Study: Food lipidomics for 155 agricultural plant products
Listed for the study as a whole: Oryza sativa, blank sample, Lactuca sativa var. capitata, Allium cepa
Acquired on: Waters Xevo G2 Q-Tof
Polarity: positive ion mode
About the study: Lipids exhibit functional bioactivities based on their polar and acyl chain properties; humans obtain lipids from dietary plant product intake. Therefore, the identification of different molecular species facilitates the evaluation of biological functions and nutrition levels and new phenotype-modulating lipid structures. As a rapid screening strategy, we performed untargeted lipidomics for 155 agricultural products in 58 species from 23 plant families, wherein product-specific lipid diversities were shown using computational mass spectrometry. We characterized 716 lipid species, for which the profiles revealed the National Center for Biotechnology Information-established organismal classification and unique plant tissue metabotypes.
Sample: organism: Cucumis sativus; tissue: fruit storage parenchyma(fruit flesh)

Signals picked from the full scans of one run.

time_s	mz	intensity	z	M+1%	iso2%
410	688.567	6.6e2	-	-	-
410	871.708	6.3e2	-	-	-
410	716.520	5.6e2	-	-	-
410	695.456	4.7e2	-	-	-
410	114.090	4.6e2	-	-	-
410	748.668	4.0e2	-	-	-
410	1057.771	3.2e2	-	-	-
410	1052.836	1.3e3	-	-	-
410	870.688	9.1e2	-	-	-
410	873.584	7.3e2	-	-	-
410	1051.860	6.1e2	-	-	-
410	836.695	4.2e2	-	-	-
410	786.593	3.8e2	-	-	-
410	671.627	3.7e2	-	-	-
410	893.550	3.6e2	-	-	-
410	171.148	1.0e3	-	-	-
410	862.712	5.6e2	-	-	-
410	863.689	5.0e2	-	-	-
410	1036.838	4.8e2	-	-	-
410	170.154	4.4e2	-	-	-
410	1448.959	4.2e2	-	-	-
410	745.629	4.1e2	-	-	-
410	710.484	4.0e2	-	-	-
410	1438.970	7.6e2	-	-	-
410	758.559	7.0e2	-	-	-
410	1054.853	5.2e2	-	-	-
410	896.715	4.5e2	-	-	-
410	1013.795	4.0e2	-	-	-
411	898.726	1.1e3	-	-	-
411	858.704	6.5e2	-	-	-
411	750.673	6.0e2	-	-	-
411	338.339	5.8e2	-	-	-
411	1050.849	5.8e2	-	-	-
411	183.147	5.8e2	-	-	-
411	700.682	4.6e2	-	-	-
411	1470.968	4.0e2	-	-	-
411	714.506	9.4e2	-	-	-
411	885.718	5.3e2	-	-	-
411	784.574	4.6e2	-	-	-
411	908.258	4.2e2	-	-	-
411	740.710	4.0e2	-	-	-
411	701.659	4.0e2	-	-	-
411	756.554	1.0e3	-	-	-
411	710.475	6.0e2	-	-	-
411	759.564	5.2e2	-	-	-
411	1050.860	5.2e2	-	-	-
411	1014.771	4.3e2	-	-	-
411	873.697	3.3e2	-	-	-
411	279.156	3.3e2	-	-	-
411	1467.005	9.8e2	-	-	-
411	871.684	4.8e2	-	-	-
411	910.763	4.5e2	-	-	-
411	887.751	3.6e2	-	-	-
411	1463.948	3.3e2	-	-	-
411	675.600	3.3e2	-	-	-
412	188.956	1.0e3	-	-	-
412	183.150	9.0e2	-	-	-
412	111.094	3.6e2	-	-	-
412	427.373	7.2e2	-	-	-
412	689.497	6.2e2	-	-	-
412	392.296	4.1e2	-	-	-
412	900.740	7.7e2	-	-	-
412	689.586	6.5e2	-	-	-
412	1036.846	6.4e2	-	-	-
412	1447.964	6.0e2	1	106	-
412	750.665	5.3e2	-	-	-
412	338.346	4.1e2	-	-	-
412	673.593	9.0e2	1	50	-
412	899.720	8.1e2	-	-	-
412	690.528	7.6e2	-	-	-
412	1034.841	6.8e2	-	-	-
412	1438.986	6.7e2	-	-	-
412	149.020	5.9e2	-	-	-
412	720.645	5.4e2	-	-	-
412	713.497	4.9e2	-	-	-
413	870.696	9.3e2	-	-	-
413	750.701	4.1e2	-	-	-
413	688.576	6.7e2	1	57	-
413	778.528	4.6e2	-	-	-
413	748.646	4.0e2	-	-	-
413	882.696	3.5e2	-	-	-
413	670.624	3.2e2	-	-	-
413	732.635	3.3e2	-	-	-
414	712.497	9.1e2	-	-	-
414	149.024	8.8e2	-	-	-
414	872.621	8.6e2	-	-	-
414	1035.823	6.9e2	-	-	-
414	207.160	5.7e2	-	-	-
414	780.549	9.8e2	-	-	-
414	1035.840	8.9e2	-	-	-
414	873.587	8.8e2	-	-	-
414	1462.972	8.5e2	-	-	-
414	673.608	6.2e2	-	-	-
414	886.733	4.1e2	-	-	-
414	691.519	3.4e2	-	-	-
414	696.473	3.6e2	-	-	-
414	557.517	3.2e2	-	-	-
414	190.958	1.1e3	-	-	-
414	575.565	8.7e2	-	-	-
414	864.625	8.7e2	-	-	-
414	1448.951	5.3e2	-	-	-
414	695.466	4.7e2	-	-	-
414	747.651	3.7e2	-	-	-
415	756.542	1.1e3	-	-	-
415	782.556	5.6e2	-	-	-
415	746.637	5.1e2	-	-	-
415	293.213	3.7e2	-	-	-
415	139.126	3.3e2	-	-	-
415	188.959	1.0e3	-	-	-
415	713.489	4.1e2	-	-	-
415	781.550	3.8e2	-	-	-
415	906.256	9.8e2	-	-	-
415	557.532	1.2e3	1	32	-
415	1438.967	6.7e2	-	-	-
415	689.486	5.7e2	-	-	-
415	691.506	3.8e2	-	-	-
416	575.559	1.2e3	-	-	-
416	758.568	1.1e3	-	-	-
416	616.598	6.3e2	1	61	-
416	766.670	8.7e2	-	-	-
416	155.120	5.3e2	-	-	-
416	450.360	3.8e2	-	-	-
416	864.636	1.3e3	1	72	-
416	892.534	4.6e2	-	-	-
416	1466.016	1.1e3	-	-	-
416	1466.997	8.5e2	-	-	-
416	111.092	4.3e2	-	-	-
416	297.265	4.1e2	-	-	-
417	759.575	5.5e2	-	-	-
417	776.696	3.2e2	-	-	-
417	171.152	8.6e2	-	-	-
417	757.556	4.9e2	-	-	-
417	207.155	4.9e2	-	-	-
417	167.032	4.0e2	-	-	-
418	899.722	6.9e2	-	-	-
418	535.429	5.5e2	1	36	-
418	674.601	4.6e2	-	-	-
418	873.653	3.5e2	-	-	-
418	886.747	1.1e3	1	68	-
418	128.108	1.0e3	-	-	-
418	714.521	7.8e2	-	-	-
418	139.120	6.2e2	-	-	-
418	689.490	5.6e2	-	-	-
418	199.171	4.7e2	-	-	-
418	156.137	3.4e2	-	-	-
418	137.107	3.3e2	-	-	-
418	207.162	5.8e2	-	-	-
419	279.158	5.5e2	-	-	-
419	713.498	4.7e2	-	-	-
419	885.672	4.2e2	-	-	-
419	885.715	9.2e2	-	-	-
419	171.134	6.8e2	-	-	-
419	847.298	5.3e2	-	-	-
419	870.667	3.6e2	-	-	-
419	1469.929	3.5e2	-	-	-
420	183.151	6.0e2	-	-	-
420	886.754	8.6e2	-	-	-
420	715.527	5.5e2	-	-	-
420	873.606	3.5e2	-	-	-
420	712.489	1.2e3	-	-	-
420	688.578	6.7e2	1	59	-
420	701.589	4.0e2	1	68	-
421	751.697	9.0e2	-	-	-
421	1466.012	7.7e2	-	-	-
421	848.317	5.9e2	-	-	-
421	114.091	5.8e2	-	-	-
421	848.291	1.3e3	1	55	26
421	992.787	9.3e2	-	-	-
421	392.289	7.0e2	-	-	-
421	881.668	4.8e2	-	-	-
421	207.156	4.4e2	-	-	-
421	905.733	4.1e2	-	-	-
421	847.291	1.2e3	-	-	-
421	673.582	7.5e2	-	-	-
421	691.509	5.4e2	-	-	-
421	1462.965	4.0e2	-	-	-
421	167.038	4.0e2	-	-	-
421	919.771	7.8e2	-	-	-
421	129.103	7.0e2	-	-	-
421	139.124	6.1e2	-	-	-
421	891.723	5.6e2	-	-	-
421	301.216	4.4e2	-	-	-
421	846.682	3.8e2	-	-	-
421	887.762	3.3e2	-	-	-
422	758.572	1.3e3	-	-	-
422	904.731	6.4e2	-	-	-
422	1445.955	5.2e2	-	-	-
422	673.607	4.7e2	-	-	-
422	784.588	3.4e2	-	-	-
422	188.957	1.2e3	-	-	-
422	736.678	6.5e2	-	-	-
422	780.563	6.0e2	-	-	-
422	763.676	3.6e2	-	-	-
422	1441.002	6.3e2	-	-	-
422	1442.038	4.5e2	1	59	-
422	887.778	3.3e2	-	-	-
422	712.497	1.1e3	-	-	-
422	128.106	8.3e2	-	-	-
422	427.377	5.2e2	-	-	-
422	689.572	4.9e2	-	-	-
422	828.640	3.5e2	-	-	-
422	419.318	3.5e2	-	-	-
423	793.713	8.1e2	-	-	-
423	1442.986	3.8e2	-	-	-
423	251.186	3.8e2	-	-	-
423	727.625	8.2e2	-	-	-
423	183.148	7.3e2	-	-	-
423	1414.976	5.1e2	-	-	-
423	778.679	4.8e2	-	-	-
423	899.723	4.5e2	-	-	-
423	904.749	4.2e2	-	-	-
423	156.138	4.0e2	-	-	-
423	792.706	3.9e2	-	-	-
423	747.619	3.6e2	-	-	-
423	691.520	3.5e2	-	-	-
423	777.611	3.4e2	-	-	-
423	715.515	6.7e2	1	51	-
423	1447.945	4.5e2	-	-	-
423	158.154	4.5e2	-	-	-
423	125.101	4.4e2	-	-	-
423	886.706	4.0e2	-	-	-
423	167.032	3.9e2	-	-	-
423	912.754	3.5e2	-	-	-
424	142.123	4.7e2	-	-	-
424	777.668	4.7e2	-	-	-
424	535.428	4.3e2	-	-	-
424	1423.937	3.9e2	-	-	-
424	724.688	6.8e2	-	-	-
424	765.704	6.4e2	-	-	-
424	689.500	5.4e2	-	-	-
424	712.466	3.7e2	-	-	-
424	1441.995	6.1e2	-	-	-
424	759.564	5.5e2	-	-	-
424	898.717	5.0e2	-	-	-
424	1450.984	4.5e2	-	-	-
424	748.635	4.3e2	-	-	-
424	301.213	3.5e2	-	-	-
424	1447.961	3.5e2	-	-	-
424	170.158	3.3e2	-	-	-
424	786.598	3.2e2	-	-	-
424	760.663	5.1e2	-	-	-
424	888.724	4.8e2	-	-	-
424	575.501	4.3e2	-	-	-
425	1015.769	5.7e2	-	-	-
425	1467.007	1.1e3	1	93	58
425	149.023	8.5e2	-	-	-
425	714.515	7.8e2	-	-	-
425	183.152	7.5e2	-	-	-
425	1016.801	7.3e2	-	-	-
425	756.549	6.5e2	-	-	-
425	942.664	5.3e2	-	-	-
425	777.643	4.1e2	-	-	-
425	548.533	4.0e2	-	-	-
425	760.632	3.6e2	-	-	-
425	1052.865	3.6e2	-	-	-
425	171.150	6.0e2	-	-	-
425	887.750	5.0e2	-	-	-
425	889.800	4.6e2	-	-	-
425	1012.809	4.3e2	-	-	-
425	856.677	4.1e2	-	-	-
425	279.160	4.0e2	-	-	-
425	748.653	6.0e2	-	-	-
425	392.286	4.9e2	-	-	-
425	718.601	4.0e2	-	-	-
426	888.759	1.1e3	-	-	-
426	1011.842	9.9e2	-	-	-
426	782.583	6.9e2	-	-	-
426	884.705	6.8e2	-	-	-
426	1440.985	6.7e2	-	-	-
426	713.488	5.3e2	-	-	-
426	872.659	4.3e2	-	-	-
426	756.572	7.2e2	-	-	-
426	167.038	3.8e2	-	-	-
426	905.723	3.3e2	-	-	-
427	757.558	8.5e2	-	-	-
427	780.560	8.0e2	-	-	-
427	941.645	5.8e2	-	-	-
427	155.123	5.3e2	-	-	-
427	778.541	4.9e2	-	-	-
427	263.130	3.7e2	-	-	-
427	883.688	1.1e3	-	-	-
427	535.419	5.2e2	-	-	-
427	149.021	4.7e2	-	-	-
427	151.122	4.3e2	-	-	-
427	715.612	3.2e2	-	-	-
428	827.669	7.5e2	-	-	-
428	868.705	6.6e2	-	-	-
428	1464.961	4.7e2	-	-	-
428	713.502	4.3e2	-	-	-
428	839.670	4.3e2	-	-	-
428	1467.955	3.5e2	-	-	-
428	198.091	3.2e2	-	-	-
429	857.540	1.0e3	-	-	-
429	1469.020	5.1e2	-	-	-
429	784.572	3.4e2	-	-	-
430	858.547	9.4e2	-	-	-
430	688.493	8.4e2	-	-	-
430	758.572	7.2e2	-	-	-
430	293.211	3.9e2	-	-	-
431	964.768	1.2e3	1	66	-
431	688.485	8.6e2	1	36	-
431	693.440	5.4e2	-	-	-
431	770.682	5.0e2	-	-	-
431	917.738	5.0e2	-	-	-
431	974.786	4.8e2	-	-	-
431	1465.981	4.8e2	-	-	-
431	747.650	4.2e2	-	-	-
431	1462.965	3.9e2	-	-	-
431	734.656	3.2e2	-	-	-
433	1021.829	1.1e3	-	-	-
433	149.927	7.7e2	-	-	-
433	935.749	7.4e2	-	-	-
433	751.621	6.0e2	-	-	-
433	690.602	4.4e2	-	-	-
433	906.720	3.8e2	-	-	-
433	946.782	7.1e2	-	-	-
433	710.490	7.1e2	-	-	-
433	894.764	7.0e2	-	-	-
434	947.770	1.0e3	-	-	-
434	111.092	6.7e2	-	-	-
434	155.118	5.9e2	-	-	-
436	149.025	8.4e2	-	-	-
436	183.148	6.4e2	-	-	-
436	852.715	1.1e3	1	64	51
436	698.670	6.0e2	-	-	-
436	780.540	4.5e2	-	-	-
437	748.678	1.0e3	-	-	-
437	906.758	9.4e2	-	-	-
437	690.514	8.9e2	-	-	-
437	1444.006	7.8e2	-	-	-
437	190.955	6.3e2	-	-	-
437	207.161	6.0e2	-	-	-
437	780.552	4.2e2	-	-	-
437	757.578	3.5e2	-	-	-
437	736.682	7.2e2	-	-	-
437	1156.901	3.3e2	-	-	-
438	994.812	6.4e2	1	63	-
438	301.219	6.3e2	-	-	-
438	747.641	5.1e2	-	-	-
438	922.775	4.6e2	-	-	-
438	129.106	4.1e2	-	-	-
438	1440.951	3.6e2	-	-	-
438	883.667	3.4e2	-	-	-
438	693.432	4.3e2	-	-	-
438	781.552	4.2e2	-	-	-
438	884.701	4.0e2	-	-	-
438	914.783	6.7e2	-	-	-
438	427.384	6.5e2	-	-	-
438	934.757	3.4e2	-	-	-
438	228.197	7.3e2	-	-	-
438	882.745	7.2e2	1	67	-
438	450.363	4.4e2	-	-	-
438	156.138	3.7e2	-	-	-
438	869.739	3.2e2	-	-	-
439	980.283	1.3e3	1	91	-
439	948.772	1.1e3	-	-	-
439	983.285	6.3e2	1	54	-
439	129.101	4.6e2	-	-	-
439	749.653	3.4e2	-	-	-
439	1418.010	8.4e2	-	-	-
439	1443.027	5.7e2	-	-	-
439	171.134	3.2e2	-	-	-
439	147.933	1.3e3	-	-	-
439	139.125	5.1e2	-	-	-
439	764.679	3.6e2	-	-	-
439	740.721	3.5e2	-	-	-
439	759.556	4.4e2	-	-	-
440	982.283	1.1e3	-	-	-
440	872.593	9.6e2	1	29	-
440	167.031	4.7e2	-	-	-
440	882.732	4.1e2	-	-	-
440	785.580	3.4e2	-	-	-
440	872.573	8.4e2	-	-	-
440	752.672	5.3e2	-	-	-
440	171.152	5.2e2	-	-	-
440	111.090	9.5e2	-	-	-
440	780.551	5.2e2	-	-	-
440	732.619	3.4e2	-	-	-
440	129.107	3.3e2	-	-	-
440	841.706	9.1e2	-	-	-
440	139.121	4.2e2	-	-	-
441	188.959	1.1e3	-	-	-
441	207.156	6.7e2	-	-	-
441	908.760	6.5e2	-	-	-
441	753.667	5.3e2	1	41	-
441	1443.003	4.0e2	-	-	-
441	713.492	4.2e2	-	-	-
441	704.638	8.5e2	-	-	-
441	409.381	5.0e2	-	-	-
441	689.579	4.4e2	-	-	-
441	748.684	3.8e2	-	-	-
442	690.509	1.1e3	-	-	-
442	171.148	7.8e2	-	-	-
442	868.745	5.6e2	1	59	-
442	155.112	5.1e2	-	-	-
442	139.124	5.0e2	-	-	-
442	907.758	7.1e2	-	-	-
442	125.108	5.7e2	-	-	-
442	188.961	8.5e2	-	-	-
442	151.123	6.2e2	-	-	-
